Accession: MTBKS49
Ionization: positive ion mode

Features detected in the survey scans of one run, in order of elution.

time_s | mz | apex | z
1022 | 674.415 | 3.7e1 | -
1022 | 760.449 | 7.3e1 | 1
1022 | 611.193 | 6.8e1 | -
1022 | 612.192 | 4.5e1 | -
1022 | 692.426 | 4.1e1 | -
1023 | 536.173 | 5.8e1 | -
1023 | 773.515 | 3.8e1 | -
1026 | 975.557 | 8.4e1 | -
1026 | 517.302 | 1.3e2 | 1
1026 | 190.959 | 4.3e1 | -
1027 | 520.305 | 4.3e1 | -
1027 | 182.190 | 3.6e1 | -
1027 | 569.426 | 7.3e1 | 1
1028 | 149.027 | 5.0e1 | -
1029 | 596.480 | 6.4e1 | -
1029 | 391.287 | 1.3e2 | -
1029 | 928.581 | 1.0e2 | -
1029 | 429.378 | 9.0e1 | -
1029 | 554.516 | 7.1e1 | -
1029 | 430.376 | 4.2e1 | -
1029 | 655.285 | 4.1e1 | -
1030 | 445.369 | 8.4e1 | 1
1030 | 111.118 | 8.3e1 | -
1030 | 142.099 | 6.5e1 | -
1030 | 336.264 | 5.7e1 | -
1030 | 109.102 | 3.9e1 | -
1030 | 651.284 | 3.9e1 | -
1030 | 595.478 | 1.1e2 | -
1030 | 267.269 | 9.6e1 | -
1030 | 371.318 | 5.7e1 | -
1030 | 639.291 | 5.2e1 | 1
1030 | 1043.501 | 5.2e1 | 1
1030 | 587.462 | 4.9e1 | -
1030 | 354.336 | 4.6e1 | -
1030 | 707.469 | 4.4e1 | -
1030 | 933.531 | 3.7e1 | -
1030 | 125.133 | 3.7e1 | -
1031 | 975.567 | 1.2e2 | 1
1031 | 419.321 | 1.2e2 | -
1031 | 427.396 | 8.9e1 | -
1031 | 102.075 | 7.0e1 | -
1031 | 1045.503 | 6.0e1 | 1
1031 | 724.498 | 4.8e1 | 1
1031 | 420.319 | 4.3e1 | -
1031 | 597.496 | 4.1e1 | -
1031 | 651.294 | 3.8e1 | 1
1031 | 849.504 | 3.7e1 | -
1031 | 621.279 | 6.6e1 | -
1031 | 489.359 | 6.4e1 | 1
1031 | 392.289 | 3.8e1 | -
1033 | 888.541 | 6.9e1 | -
1034 | 106.908 | 1.0e2 | -
1034 | 569.433 | 7.2e1 | -
1034 | 933.546 | 3.8e1 | -
1034 | 606.290 | 1.4e2 | -
1034 | 848.514 | 6.5e1 | -
1034 | 337.278 | 4.6e1 | -
1034 | 573.491 | 4.4e1 | 1
1035 | 770.587 | 9.5e1 | 1
1035 | 337.273 | 4.3e1 | -
1035 | 929.582 | 6.3e1 | -
1035 | 615.490 | 5.5e1 | -
1035 | 796.600 | 4.5e1 | -
1035 | 617.519 | 4.1e1 | -
1036 | 149.024 | 3.8e1 | -
1036 | 190.961 | 5.4e1 | -
1036 | 188.960 | 4.9e1 | -
1037 | 327.254 | 6.8e1 | -
1040 | 569.432 | 4.7e1 | -
1040 | 770.578 | 4.7e1 | -
1042 | 948.723 | 3.9e1 | -
1042 | 764.547 | 1.8e2 | 1
1042 | 763.529 | 1.5e2 | -
1042 | 904.705 | 4.8e1 | 1
1042 | 747.526 | 4.1e1 | 1
1043 | 747.539 | 4.2e1 | -
1043 | 849.516 | 3.9e1 | 1
1043 | 860.680 | 6.5e1 | -
1043 | 975.567 | 4.4e1 | -
1044 | 108.908 | 1.0e2 | -
1045 | 816.654 | 5.7e1 | 1
1045 | 621.273 | 4.1e1 | -
1045 | 609.303 | 3.8e1 | -
1045 | 772.625 | 6.6e1 | -
1045 | 463.337 | 4.5e1 | -
1046 | 698.458 | 8.7e1 | 1
1046 | 660.437 | 5.6e1 | -
1046 | 722.440 | 5.4e1 | -
1046 | 701.463 | 4.5e1 | -
1046 | 720.419 | 4.4e1 | -
1046 | 771.508 | 1.8e2 | -
1046 | 787.486 | 1.5e2 | -
1046 | 855.430 | 1.1e2 | 1
1046 | 740.501 | 1.1e2 | 1
1046 | 772.521 | 1.1e2 | -
1046 | 700.469 | 8.6e1 | -
1046 | 503.370 | 5.4e1 | -
1046 | 543.404 | 4.6e1 | -
1047 | 570.460 | 5.1e1 | -
1047 | 307.228 | 4.1e1 | -
